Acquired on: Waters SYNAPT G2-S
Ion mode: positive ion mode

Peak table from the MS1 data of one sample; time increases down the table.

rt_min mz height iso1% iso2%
0.29 335.863 2.8e2 - -
0.37 149.908 2.7e2 - -
0.62 124.037 1.8e3 - -
0.71 142.949 1.5e3 - -
0.77 171.076 2.5e3 - -
0.77 118.062 1.8e3 - -
0.77 109.076 7.0e2 - -
0.85 114.055 3.2e3 - -
0.85 128.070 3.2e3 - -
0.85 138.091 3.1e3 - -
0.85 423.145 3.0e3 - -
0.85 255.095 2.7e3 - -
0.85 233.113 2.6e3 - -
0.85 126.091 2.5e3 - -
0.85 200.091 2.5e3 - -
0.85 247.140 2.2e3 - -
0.85 197.092 2.2e3 - -
0.85 162.022 2.1e3 - -
0.85 186.111 2.0e3 - -
0.85 158.129 2.0e3 - -
0.85 186.076 1.9e3 - -
0.85 169.134 1.6e3 - -
0.85 159.077 1.4e3 - -
0.91 143.118 3.6e3 - -
0.91 152.032 2.3e3 - -
0.91 154.061 2.0e3 - -
0.91 284.074 1.2e3 - -
0.91 253.079 7.9e2 - -
0.99 132.987 2.9e3 - -
0.99 212.006 2.8e3 - -
0.99 136.014 2.5e3 - -
0.99 224.066 2.1e3 - -
0.99 326.092 8.8e2 - -
0.99 173.961 8.7e2 - -
1.05 230.186 2.8e3 - -
1.05 235.080 1.7e3 - -
1.05 180.051 1.6e3 - -
1.05 197.005 1.5e3 - -
1.05 361.007 1.2e3 - -
1.05 261.988 1.2e3 - -
